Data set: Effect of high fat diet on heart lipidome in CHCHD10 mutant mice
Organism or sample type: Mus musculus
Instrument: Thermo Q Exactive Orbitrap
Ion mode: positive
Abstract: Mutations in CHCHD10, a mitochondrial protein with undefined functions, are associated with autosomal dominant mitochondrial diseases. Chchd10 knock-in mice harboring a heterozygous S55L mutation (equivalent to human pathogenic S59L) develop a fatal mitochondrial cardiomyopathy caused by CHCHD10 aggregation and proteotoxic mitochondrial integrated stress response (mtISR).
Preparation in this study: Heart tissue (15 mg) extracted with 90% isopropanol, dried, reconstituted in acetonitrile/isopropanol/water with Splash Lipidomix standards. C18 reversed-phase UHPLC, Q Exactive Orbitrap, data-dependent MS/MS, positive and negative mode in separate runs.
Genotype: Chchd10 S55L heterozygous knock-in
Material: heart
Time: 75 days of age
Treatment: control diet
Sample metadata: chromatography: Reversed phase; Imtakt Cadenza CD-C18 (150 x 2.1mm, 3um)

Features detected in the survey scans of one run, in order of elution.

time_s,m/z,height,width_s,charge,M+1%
1618,782.5711,3.0e5,9,1,52
1630,1127.0693,3.6e5,10,1,81
1642,553.3904,5.0e5,56,1,35
1642,365.1058,3.8e5,11,-,-
1645,447.9042,2.9e5,10,-,-
1646,788.6148,6.8e6,4,1,45
1646,902.8159,5.8e6,5,1,65
1646,822.7538,4.2e6,5,1,57
1646,897.7300,3.3e6,5,1,64
1646,900.8004,3.0e6,5,1,67
1646,881.7562,2.8e6,6,1,56
1646,846.7541,2.6e6,5,1,62
1646,871.7149,2.6e6,5,1,59
1646,869.6992,2.4e6,5,1,69
1646,895.7146,2.4e6,5,1,61
1646,820.7386,2.4e6,5,1,54
1646,853.7254,2.2e6,6,1,53
1646,855.7404,2.2e6,6,1,59
1646,879.7413,2.0e6,6,1,53
1646,872.7699,2.0e6,5,1,63
1646,923.7459,1.9e6,5,1,61
1646,907.7717,1.5e6,6,1,61
1646,843.6840,1.3e6,5,1,53
1646,599.5035,1.2e6,5,1,42
1646,827.7097,1.1e6,6,1,48
1646,921.7304,1.0e6,5,1,68
1646,867.6838,9.4e5,5,1,61
1646,898.7852,9.2e5,5,1,74
1646,813.6199,8.9e5,4,-,-
1646,430.9139,8.9e5,9,1,8
1646,905.7576,8.4e5,6,1,54
1646,814.6307,8.3e5,4,-,-
1646,841.6689,7.1e5,5,1,52
1646,498.9014,6.9e5,7,-,-
1646,794.5681,6.8e5,4,-,-
1646,851.7100,6.8e5,7,1,61
1646,787.6678,6.6e5,5,-,-
1646,601.5195,6.6e5,5,1,38
1646,930.8474,6.6e5,5,1,70
1646,577.5192,6.5e5,5,-,-
1646,362.9263,6.4e5,10,-,-
1646,566.8890,6.4e5,6,-,-
1646,702.8639,6.3e5,6,-,-
1646,812.6550,6.1e5,10,1,40
1646,893.6992,6.1e5,5,1,71
1646,825.6946,5.9e5,6,1,53
1646,877.7280,5.4e5,6,1,60
1646,928.8313,5.3e5,11,-,-
1646,497.4798,5.3e5,7,2,61
1646,932.8628,5.1e5,9,1,61
1646,844.7377,5.1e5,9,1,60
1646,829.7970,4.3e5,10,-,-
1646,634.8761,4.2e5,5,-,-
1646,770.8511,4.2e5,6,-,-
1646,795.7260,4.2e5,10,-,-
1646,926.8158,4.1e5,10,1,82
1646,816.6495,4.1e5,5,-,-
1646,838.8385,4.0e5,6,-,-
1646,801.6841,3.5e5,10,1,51
1646,924.8006,3.3e5,10,1,66
1646,395.4108,3.3e5,7,1,26
1646,918.8491,3.0e5,10,-,-
1646,919.7140,3.0e5,5,1,67
1647,806.5688,2.3e6,4,1,51
1647,783.5726,1.6e6,4,-,-
1647,393.2977,5.8e5,11,1,28
1647,331.9887,5.4e5,9,3,49
1647,764.5217,4.9e5,11,1,47
1647,790.5372,4.4e5,10,-,-
1647,608.8771,3.8e5,9,-,-
1647,870.7536,3.6e5,9,1,50
1647,816.7023,3.6e5,10,-,-
1647,795.6306,2.8e5,9,-,-
1650,409.2714,3.6e5,9,-,-
1651,834.5998,5.9e6,5,1,53
1651,734.5689,3.9e6,4,1,43
1651,768.5533,3.4e6,4,1,46
1651,836.6135,3.1e6,4,1,50
1651,744.5538,2.8e6,4,1,41
1651,792.5529,2.6e6,5,1,51
1651,905.8342,1.4e6,6,-,-
1651,794.5661,1.2e6,4,1,39
1651,816.5749,1.2e6,4,-,-
1651,794.7218,1.1e6,5,-,-
1651,787.6663,1.1e6,4,1,54
1651,759.6367,1.0e6,6,1,47
1651,802.5939,1.0e6,6,-,-
1651,800.5789,9.5e5,5,-,-
1651,748.5273,9.2e5,9,1,56
1651,813.6870,9.0e5,10,1,56
1651,832.5835,9.0e5,11,1,71
1651,800.6159,8.1e5,6,1,39
1651,742.5377,7.6e5,10,1,43
1651,930.8472,7.0e5,7,-,-
1651,818.7225,6.6e5,9,1,58
1651,815.6962,6.4e5,9,-,-
1651,750.5399,6.2e5,7,1,36
1651,603.5347,6.0e5,5,-,-
1651,774.5970,5.9e5,6,-,-
1651,780.5519,5.7e5,10,-,-
1651,802.6297,4.9e5,7,-,-
1651,935.1085,4.6e5,10,1,46
1651,565.5664,4.6e5,11,1,49
1651,537.5354,4.6e5,11,1,38
1651,718.5362,4.6e5,7,-,-
1651,1168.6337,4.4e5,9,1,29
1651,731.6058,4.4e5,9,-,-
1651,929.8325,4.4e5,11,-,-
1651,856.5756,4.3e5,7,1,47
1651,824.5512,4.3e5,6,-,-
1651,638.5715,4.2e5,7,1,60
1651,746.6047,4.2e5,7,-,-
1651,932.5102,4.1e5,10,-,-
1651,858.5858,3.9e5,6,-,-
1651,935.5096,3.9e5,10,1,16
1651,931.5066,3.9e5,10,-,-
1651,794.6038,3.9e5,9,-,-
1651,792.7060,3.7e5,9,-,-
1651,840.5747,3.7e5,6,-,-
1651,830.8018,3.6e5,11,-,-
1651,776.5568,3.6e5,7,1,43
1651,752.5585,3.5e5,10,1,66
1651,1168.3812,3.3e5,10,2,95
1651,862.6313,3.3e5,7,-,-
1651,796.6286,3.2e5,9,-,-
1651,724.5270,3.1e5,7,-,-
1651,785.6523,3.1e5,7,-,-
1651,578.5225,3.0e5,11,-,-
1651,612.5563,3.0e5,7,1,38
1651,575.5036,3.0e5,6,-,-
1651,811.6672,2.9e5,7,-,-
1652,808.5833,3.7e6,6,1,50
1652,766.5368,9.6e5,7,1,36
1652,772.5846,7.6e5,5,1,56
1652,932.1098,7.1e5,11,-,-
1652,931.7085,6.5e5,10,1,26
1652,716.5223,6.1e5,9,1,59
1652,753.6132,6.1e5,7,1,41
1652,904.5905,4.9e5,11,1,55
1652,792.5890,4.9e5,9,1,43
1652,740.5224,4.7e5,10,1,52
1652,766.5739,4.2e5,9,-,-
1652,779.4248,3.5e5,9,3,76
1652,627.5351,3.5e5,11,-,-
1652,906.6050,3.3e5,9,-,-
1652,790.5696,2.9e5,6,-,-
1652,779.2573,2.7e5,10,3,101
1653,782.5689,3.5e6,6,1,47
1653,807.5722,8.4e5,7,-,-
1653,703.5744,8.2e5,10,1,45
1653,931.9092,7.7e5,11,1,11
1653,1164.6349,6.3e5,9,1,21
1653,932.3099,5.7e5,11,-,-
1653,732.5536,5.5e5,10,1,37
1653,1164.3850,4.4e5,10,2,117
1653,776.7594,3.7e5,11,3,87
1654,524.3714,3.5e5,10,-,-
